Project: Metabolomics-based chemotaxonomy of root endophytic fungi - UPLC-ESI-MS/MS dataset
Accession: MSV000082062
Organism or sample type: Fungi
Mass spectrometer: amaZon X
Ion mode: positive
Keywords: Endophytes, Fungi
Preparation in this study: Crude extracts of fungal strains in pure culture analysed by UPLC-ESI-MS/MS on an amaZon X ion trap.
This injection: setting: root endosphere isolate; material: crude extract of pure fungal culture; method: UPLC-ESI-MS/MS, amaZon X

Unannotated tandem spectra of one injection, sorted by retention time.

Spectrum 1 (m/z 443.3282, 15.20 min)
# m/z,Abund [%]
425.2336,100
385.2592,71
399.2702,66
426.3488,50
314.9853,47
283.1628,46
275.0116,45
196.8361,42
306.7524,40
384.4594,38
397.1774,36
441.2834,34
261.1295,34
367.3354,32
341.1617,29
226.9545,29
359.1262,28
427.1682,28
415.2106,27
162.9963,26
259.1852,25
383.2333,22

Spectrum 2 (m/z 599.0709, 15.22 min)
# m/z,Abund [%]
596.9914,100
314.1690,78
597.3710,75
315.0931,64
313.0734,64
581.3580,56
580.3864,53
537.2521,49
579.2936,45
365.0854,41
513.3776,39
553.3783,35
555.1742,34
327.1583,33
538.5146,32
465.1164,30
550.2729,29
467.2948,28
414.2725,28
355.1181,27
511.3264,26
468.0466,26

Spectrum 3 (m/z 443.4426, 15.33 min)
# m/z,Abund [%]
385.2449,100
261.1602,68
274.8557,58
357.0822,46
425.2120,43
400.1411,40
423.2666,39
425.3947,37
247.1653,37
315.1686,36
399.0385,33
441.4059,30
197.0912,30
427.0596,29
311.1161,29
383.2000,27
426.4198,26
243.1522,25
387.2552,24
175.1083,23
424.2321,23
218.8774,22

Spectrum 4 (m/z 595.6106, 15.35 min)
# m/z,Abund [%]
313.1635,100
255.1230,24
577.2317,23
271.1563,20
314.1752,19
509.2029,17
593.4087,8
511.1341,7
315.1880,7
578.2069,5
510.1615,5
272.1553,5
585.7101,5
213.0215,5
579.2866,5
577.3942,5
243.0764,5
576.4547,4
273.1666,4
457.3441,4
347.0283,4
536.3487,4

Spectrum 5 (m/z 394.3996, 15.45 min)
# m/z,Abund [%]
268.1351,100
269.1325,43
134.1036,37
323.2210,20
322.2094,19
267.1696,16
335.1931,11
211.1137,10
309.1296,7
251.1477,6
324.1699,5
291.2524,5
283.1675,5
225.1692,5
375.2209,5
171.0868,5
199.1226,4
270.1441,4
253.1163,4
282.1187,4
227.1125,4
265.1481,4

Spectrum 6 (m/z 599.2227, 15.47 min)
# m/z,Abund [%]
415.2610,100
430.8273,99
493.1819,71
581.2380,66
553.3462,65
597.2683,57
345.2001,54
580.3838,50
515.3782,50
427.0753,48
551.6653,47
583.4547,36
449.2713,36
371.1772,36
221.0116,35
319.3539,34
531.6459,34
283.0807,33
531.2656,32
473.3498,32
463.7570,31
462.8103,30

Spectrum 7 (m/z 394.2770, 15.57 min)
# m/z,Abund [%]
268.1470,100
269.1531,50
267.1197,22
335.2058,13
134.1717,11
375.2680,10
199.0840,9
211.1172,7
171.1133,7
251.1339,7
323.2410,6
270.1210,6
283.2039,5
336.2592,5
253.1183,5
309.1312,5
249.1290,5
322.2068,4
227.1090,4
213.1440,4
201.0805,4
240.1499,4

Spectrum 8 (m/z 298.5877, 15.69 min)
# m/z,Abund [%]
251.0842,100
252.8341,48
277.8564,44
254.0224,13
262.1389,5

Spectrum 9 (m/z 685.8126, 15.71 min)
# m/z,Abund [%]
683.4245,100
599.1625,96
355.1014,68
331.3265,59
681.4548,52
349.6614,40
371.1159,34
460.1177,34
600.0137,31
681.5963,28
429.3657,28
616.6155,26
643.3473,25
513.0217,23
533.3356,22
616.1183,22
515.2697,20
392.2717,20
667.1804,19
467.5217,18
548.5217,18
680.4287,18

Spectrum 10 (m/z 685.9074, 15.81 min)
# m/z,Abund [%]
429.2486,100
599.1978,58
616.3857,54
431.2021,39
684.3803,30
600.3199,28
459.2726,28
555.2346,27
669.4197,26
430.0395,26
430.2672,24
648.7410,21
387.1092,21
639.2519,20
548.6606,20
603.4114,18
513.2416,18
329.1257,17
271.9905,17
588.0535,16
584.5225,16
643.4645,14

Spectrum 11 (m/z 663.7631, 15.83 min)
# m/z,Abund [%]
607.2953,100
551.2943,88
552.2805,41
608.2900,31
495.2300,25
496.2763,15
553.3048,7
497.2689,4
606.9042,4
661.4292,4
543.4135,3
609.3636,3
619.4257,3
617.3176,3
549.2870,2
495.4160,2
552.7924,2
662.2414,2
481.2079,1
647.3412,1
643.8658,1
336.1277,1

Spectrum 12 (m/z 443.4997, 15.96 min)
# m/z,Abund [%]
261.0777,100
399.2277,81
397.2654,61
427.2240,59
425.2826,41
385.2195,38
271.2060,33
441.2356,32
315.1532,31
188.9721,31
247.1519,29
275.0815,28
191.0357,27
358.0824,26
283.2676,26
243.1902,26
357.1854,26
368.2323,25
262.0879,24
275.8227,23
308.7795,23
424.3861,22

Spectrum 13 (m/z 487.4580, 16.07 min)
# m/z,Abund [%]
305.0942,100
429.2733,86
264.1107,81
441.2357,70
471.2764,60
367.3681,53
431.3006,50
430.3225,40
443.1827,37
468.3811,36
277.1128,33
425.0884,32
315.0237,31
440.9099,30
316.1483,30
485.4199,29
420.7301,29
373.1613,28
397.2771,27
283.1850,27
243.1752,25
321.0082,25

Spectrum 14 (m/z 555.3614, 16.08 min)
# m/z,Abund [%]
313.1749,100
371.2071,67
519.4553,47
539.2682,44
471.3445,41
537.2920,36
177.0665,34
539.4468,31
314.2413,31
536.4441,24
509.2969,21
327.1529,21
461.4380,18
346.0854,18
511.3095,17
520.3506,16
494.1501,16
508.2711,16
507.3024,15
535.4417,15
536.2440,15
297.2394,15

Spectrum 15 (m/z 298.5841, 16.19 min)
# m/z,Abund [%]
268.3287,100
222.1796,62
228.9913,35
253.1145,24
251.0219,22
279.2403,18
172.8951,14
240.0515,11
254.2391,9
270.2048,3

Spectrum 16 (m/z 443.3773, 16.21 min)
# m/z,Abund [%]
261.1008,100
385.2933,76
427.2860,39
323.1266,36
357.1708,35
306.8499,34
399.3230,30
311.3032,30
387.1971,25
247.1394,25
425.1214,21
275.7940,20
425.3812,19
313.2285,19
191.0347,19
180.1774,18
397.1973,18
309.2816,18
426.3254,18
359.0099,17
382.1413,17
423.2039,17

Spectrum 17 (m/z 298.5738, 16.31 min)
# m/z,Abund [%]
236.9593,100
252.9913,79
270.2402,79
279.1467,61
171.2094,47
219.1779,45
199.0840,30
281.2390,17
296.1456,11
196.1979,4

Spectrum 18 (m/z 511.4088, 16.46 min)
# m/z,Abund [%]
283.2433,100
495.2773,66
465.2535,66
493.2628,56
327.2337,49
467.2164,27
492.4073,27
494.3963,26
466.0179,23
179.0188,23
343.7709,22
442.7407,22
226.8537,20
463.7142,19
469.0834,18
229.1028,17
509.2903,17
177.0386,17
342.7742,17
451.3964,16
342.2874,16
339.1189,16

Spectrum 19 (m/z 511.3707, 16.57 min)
# m/z,Abund [%]
327.1666,100
495.3347,100
283.0724,84
493.2589,73
467.2517,60
465.3368,56
443.2850,35
477.2416,31
283.2588,26
464.9992,26
451.3004,25
466.3230,25
256.1604,23
343.7133,21
355.1175,19
303.0703,19
442.7319,18
371.1890,18
425.1548,18
344.8073,17
491.3221,17
241.1117,17

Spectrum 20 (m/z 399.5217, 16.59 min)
# m/z,Abund [%]
299.0963,100
198.9869,54
311.2317,53
217.0932,33
382.3395,33
341.1700,32
313.0891,31
296.3161,30
142.9770,24
310.3760,20
240.2280,18
319.1971,16
314.2645,15
355.0989,15
327.1923,13
343.1602,13
270.8701,13
174.0841,13
380.1992,12
339.1357,12
381.3103,12
294.9987,12

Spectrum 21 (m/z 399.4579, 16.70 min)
# m/z,Abund [%]
299.1099,100
311.3094,47
137.1584,30
397.1484,26
381.3124,24
199.0196,22
353.1282,19
283.2720,18
217.0467,18
355.1914,17
341.2567,17
315.2419,15
315.8599,15
146.9597,15
362.2738,15
297.3004,15
338.2131,15
281.2181,14
335.0533,13
296.2616,13
310.2759,12
327.3605,12

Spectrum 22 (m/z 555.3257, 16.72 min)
# m/z,Abund [%]
371.2096,100
537.2751,69
539.2984,62
313.1613,47
511.1849,45
509.3099,38
327.0685,33
485.3073,29
512.3101,28
510.4198,26
311.2585,25
536.3236,22
538.6713,22
535.1816,21
514.5913,20
494.1124,19
407.1789,18
465.3030,18
471.0516,18
487.5551,17
428.1782,17
467.2696,16

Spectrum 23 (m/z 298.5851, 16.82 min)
# m/z,Abund [%]
261.0532,100
252.0222,95
268.1439,88
282.3030,53
128.9842,20

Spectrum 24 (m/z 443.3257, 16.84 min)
# m/z,Abund [%]
385.2717,100
261.0781,69
425.2899,60
423.3275,53
357.1309,52
275.8169,45
383.2510,37
315.0456,36
426.3497,34
397.2030,33
309.2124,32
399.1816,31
424.2371,31
145.0209,30
306.8031,29
373.1973,29
359.0259,29
311.1224,28
398.1602,27
396.3130,25
427.2437,24
343.1743,22

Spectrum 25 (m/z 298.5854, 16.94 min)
# m/z,Abund [%]
268.3178,100
123.0802,47
252.8594,37
207.1780,30
213.0526,22
239.2409,18
226.1471,17
270.1753,14
257.0473,5
242.1990,2

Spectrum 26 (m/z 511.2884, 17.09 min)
# m/z,Abund [%]
495.2607,100
283.2041,82
327.1457,74
465.2192,64
442.7371,30
494.2528,27
466.3051,23
467.1204,21
494.6732,21
284.2205,19
467.4216,19
492.3280,18
493.2141,16
336.1703,16
301.0350,16
267.2350,14
464.2458,14
219.9733,14
427.3695,13
349.0541,13
425.6800,12
493.4531,12

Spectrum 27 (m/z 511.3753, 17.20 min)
# m/z,Abund [%]
495.2210,100
283.1365,85
327.1595,77
493.3427,36
465.3075,35
509.1901,34
256.2334,32
492.3958,26
495.3921,23
466.2884,20
442.7124,20
494.2603,20
443.2876,18
494.5029,17
467.1163,16
473.3441,13
355.6988,13
308.8899,12
284.1305,12
227.1267,12
341.6996,11
379.1092,11

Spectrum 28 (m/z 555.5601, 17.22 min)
# m/z,Abund [%]
371.1811,100
539.2772,61
511.2106,57
509.2900,47
537.1892,44
327.1758,32
537.3895,30
315.0812,23
538.3617,23
347.0786,20
283.1655,19
535.1431,18
486.3487,18
487.1888,17
257.0953,17
177.1188,17
488.1273,15
367.2754,14
551.2573,14
314.2336,13
261.1586,13
175.1308,13

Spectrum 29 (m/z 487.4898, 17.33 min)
# m/z,Abund [%]
305.0967,100
264.1978,66
471.2708,54
469.3359,47
441.2896,44
431.1978,44
429.1554,39
470.3640,38
429.3761,38
443.3096,38
441.0750,38
485.4099,36
163.0101,34
261.0430,33
161.0385,32
436.4632,29
341.3669,28
349.2440,27
215.0353,26
302.1793,26
389.1566,25
420.3317,23

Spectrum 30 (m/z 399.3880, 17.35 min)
# m/z,Abund [%]
311.2998,100
299.0964,68
199.0379,42
341.2566,38
296.2712,29
147.0712,20
381.2801,17
217.1354,14
314.2314,13
382.3302,12
329.9435,12
157.0899,11
362.1170,11
341.4100,11
197.0532,11
145.0509,11
312.8724,10
287.0560,10
353.1612,9
283.2930,9
343.0863,9
315.0314,9

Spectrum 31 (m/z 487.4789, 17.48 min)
# m/z,Abund [%]
305.1151,100
429.2930,88
485.3309,70
264.0857,54
315.0795,51
441.1569,51
471.2787,46
469.1252,44
401.0753,43
352.7592,40
189.0394,38
469.3565,35
317.7254,34
367.2446,33
313.2905,31
391.1482,26
259.1899,23
215.1126,23
470.3442,23
437.1562,23
402.6591,22
443.2494,22

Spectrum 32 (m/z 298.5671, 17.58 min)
# m/z,Abund [%]
186.0532,100
281.3032,50
270.1467,46
135.0223,45
111.1355,24
222.9594,22
268.3344,20
171.9569,14
283.0840,14
160.8011,12

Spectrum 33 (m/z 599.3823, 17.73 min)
# m/z,Abund [%]
555.2377,100
581.3259,89
415.1994,67
597.0005,56
597.2594,54
597.5826,54
579.3484,52
582.3456,51
583.2505,44
371.1830,42
495.4554,42
499.3288,40
580.2501,39
515.3542,37
553.4069,34
430.7740,34
554.1795,31
229.2037,30
391.1270,29
556.1520,29
556.3643,28
577.0262,28

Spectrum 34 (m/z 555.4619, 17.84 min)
# m/z,Abund [%]
537.4583,100
536.4318,92
371.1481,82
513.1947,67
511.2477,47
514.2693,34
536.1837,34
419.1158,31
515.2533,30
534.4460,29
532.3811,28
537.1387,26
512.2737,26
539.2134,24
553.4663,24
533.3893,24
539.4651,24
519.0938,22
538.4442,22
521.3326,19
473.9861,19
231.1265,18

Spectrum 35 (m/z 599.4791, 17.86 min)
# m/z,Abund [%]
555.1074,100
580.5334,90
581.3020,81
557.2462,65
583.3840,65
597.3383,56
559.3259,50
555.2609,47
579.3186,45
556.1456,45
552.7415,44
449.0307,41
579.8422,39
576.6226,39
577.4127,39
577.1162,38
597.8683,36
582.4130,35
371.1730,34
580.8553,33
494.7430,31
556.3015,31

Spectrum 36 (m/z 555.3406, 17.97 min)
# m/z,Abund [%]
539.2946,100
536.4033,99
538.3701,70
537.3545,65
513.0800,53
538.9308,53
495.1479,52
535.3710,45
534.3926,35
531.9506,34
514.2920,33
372.2100,30
469.4197,29
513.3115,29
537.5377,28
533.5884,27
536.5613,26
525.2513,26
422.2745,24
298.0648,23
532.9960,23
512.0260,22

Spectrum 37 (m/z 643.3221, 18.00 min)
# m/z,Abund [%]
623.5489,100
625.4005,86
599.2929,73
600.3005,67
624.5008,55
641.3264,55
598.1592,48
552.4283,48
624.7794,48
625.1271,46
503.2053,45
526.0868,42
543.7407,39
309.1170,37
641.0528,37
607.2715,37
604.8030,33
538.0422,32
620.5205,32
595.5822,32
641.8120,32
627.1258,31

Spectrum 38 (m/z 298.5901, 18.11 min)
# m/z,Abund [%]
179.9590,100
197.1654,97
268.0411,77
219.0844,77
245.2394,71
179.0566,71
279.1101,69
289.7717,63
277.2301,60
184.0843,57
255.8111,56
142.8344,52
287.8657,50
275.0551,47
239.0270,47
227.0530,46
281.2095,45
155.0522,36
280.1722,27
285.1469,24
223.0836,23

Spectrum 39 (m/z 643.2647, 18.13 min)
# m/z,Abund [%]
626.5165,100
579.4202,84
627.6525,79
624.2729,68
561.9929,67
427.0865,65
324.2094,64
597.8031,60
415.3404,60
599.1310,59
415.1276,58
600.1158,57
513.2416,56
631.6155,56
572.3688,56
465.3361,54
606.5339,54
553.7319,51
633.9928,50
355.0698,49
426.7110,49
625.3017,49

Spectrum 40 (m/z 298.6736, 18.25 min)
# m/z,Abund [%]
226.1392,100
279.1360,87
193.9905,75
221.9593,51
278.0541,43
167.1151,35
284.1794,35
294.7906,32
263.2407,30
256.1163,28
279.9911,28
257.7718,27
171.1152,25
221.1150,25
262.8030,25
133.0195,23
236.1156,22
236.9906,22
277.0218,19
281.1778,19
273.8069,15
263.9600,14

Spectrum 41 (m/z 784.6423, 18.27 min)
# m/z,Abund [%]
782.4606,100
741.5144,92
759.4311,85
746.1785,84
752.0219,82
766.2935,78
647.5146,64
703.1943,63
744.4727,58
739.5352,56
735.5853,56
737.5461,55
739.2944,55
757.0856,54
748.1279,51
747.8967,48
763.2139,48
664.6787,48
764.3282,46
514.3655,44
609.1783,43
765.3114,43

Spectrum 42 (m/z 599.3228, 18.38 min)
# m/z,Abund [%]
583.3821,100
551.9569,60
555.1160,59
511.2256,54
580.3846,47
558.9537,46
415.2187,43
520.1700,43
538.2618,43
570.4479,43
493.3216,41
581.8241,39
540.9756,39
582.1284,39
553.0674,37
528.2108,36
576.5625,35
561.2599,35
580.7048,35
555.3961,34
558.4476,34
551.5574,33

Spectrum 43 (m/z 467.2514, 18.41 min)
# m/z,Abund [%]
425.1979,100
444.7061,93
386.3275,89
450.9315,84
403.9620,77
451.3054,76
426.0332,74
448.9809,63
464.6852,63
444.0799,59
448.4268,57
283.1286,56
355.0954,56
404.9503,55
273.0220,54
448.0268,54
462.7717,52
256.2277,50
449.1947,50
402.0663,50
438.4294,48
360.8655,46

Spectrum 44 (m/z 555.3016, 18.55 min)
# m/z,Abund [%]
492.2347,100
511.2480,90
539.2930,88
509.6109,84
512.3528,83
536.3688,82
502.1782,74
547.0854,74
477.1489,72
499.7166,61
362.8795,61
532.2021,54
545.4774,53
522.9290,52
537.1999,52
526.5370,51
529.7460,50
540.9143,50
462.0426,49
532.8344,49
493.2678,48
536.0825,47

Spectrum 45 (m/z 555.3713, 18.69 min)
# m/z,Abund [%]
537.2129,100
511.2347,72
362.9318,57
494.5698,47
534.5865,37
455.2539,37
496.0289,37
509.9694,32
509.2266,30
192.9592,30
506.8654,30
517.9798,29
361.8721,29
477.4651,27
535.1399,27
494.2556,26
527.8119,25
493.8649,25
468.1158,25
550.6981,25
265.0220,25
482.8660,24

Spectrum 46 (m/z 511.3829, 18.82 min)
# m/z,Abund [%]
492.9145,100
491.9216,98
507.0616,72
479.8039,70
446.8025,64
467.1048,63
478.9300,59
487.6678,59
502.4595,56
431.2316,53
492.1877,50
437.3394,49
423.2301,47
492.4556,46
485.8783,45
437.0506,45
493.4207,44
504.9484,42
507.6595,41
481.8446,40
335.0991,39
488.5462,38

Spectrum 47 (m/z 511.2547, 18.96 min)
# m/z,Abund [%]
413.1658,100
490.8821,78
480.5272,58
491.1045,56
450.8510,55
432.2624,53
425.3041,52
485.1840,52
489.1554,50
465.8124,50
502.3754,50
507.4659,49
493.0430,49
498.2830,49
475.1468,48
508.3239,47
487.7169,46
443.3983,45
505.7411,45
484.3170,45
463.5610,42
473.1328,40

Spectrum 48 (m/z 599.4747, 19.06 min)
# m/z,Abund [%]
556.0765,100
449.2720,83
581.2421,67
580.8967,66
494.5226,63
582.6151,61
570.7168,60
537.0220,57
299.1788,52
556.5223,35
539.5840,31
555.1705,26
579.8339,26
580.1200,26
298.1780,24
556.1659,22
495.8969,19
575.2952,19
553.9261,18
372.7392,17
588.5825,14
570.2208,11

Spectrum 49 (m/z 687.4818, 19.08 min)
# m/z,Abund [%]
390.3033,100
607.8976,71
641.5217,63
572.6097,63
619.9331,62
640.9820,59
660.0259,58
537.1467,41
600.4282,40
663.6783,39
441.9902,39
585.8341,36
675.1473,33
658.8963,33
568.8652,23
602.9004,19
605.6786,19
514.2090,15
517.7390,15
552.6771,11
597.4020,10
669.2077,10

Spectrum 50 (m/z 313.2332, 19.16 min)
# m/z,Abund [%]
295.1853,100
257.1784,60
253.1832,56
109.1154,50
204.8674,43
218.8350,36
293.1780,29
268.3346,26
309.7718,23
225.1776,21
284.8657,19
267.1088,19
271.1160,19
281.9592,17
156.9902,17
293.9963,16
100.1153,16
283.7731,15
296.1151,15
103.0631,14
206.9279,14
115.1394,13

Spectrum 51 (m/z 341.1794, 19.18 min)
# m/z,Abund [%]
123.1620,100
294.8439,61
285.3044,56
322.0538,50
189.0843,39
179.0844,37
265.2287,37
269.3032,35
171.9281,34
323.9828,28
283.1164,26
313.1498,26
247.2558,24
229.0843,24
334.1467,21
249.9910,20
133.0214,20
301.7828,19
225.9899,19
230.1467,18
209.1778,16
252.0531,16

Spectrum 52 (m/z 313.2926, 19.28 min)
# m/z,Abund [%]
298.9875,100
258.1958,91
239.1779,66
124.9037,61
103.1034,58
150.8409,55
257.1407,54
291.7093,52
112.9970,38
159.1150,36
311.2719,31
174.9277,29
145.1085,28
283.1464,27
113.1540,26
197.0526,24
213.0845,24
111.1448,23
173.1536,23
243.2715,22
154.9287,20
108.9847,20

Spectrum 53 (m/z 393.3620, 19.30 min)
# m/z,Abund [%]
268.1224,100
173.0872,45
267.0691,34
269.1140,30
149.9906,30
251.1413,29
351.0846,27
199.0362,24
335.3006,24
381.2191,22
332.9596,21
376.2056,20
323.1782,20
241.1783,18
339.2414,16
364.3657,15
375.2054,15
354.1489,14
169.1156,14
213.1621,14
267.2845,12
265.1123,12
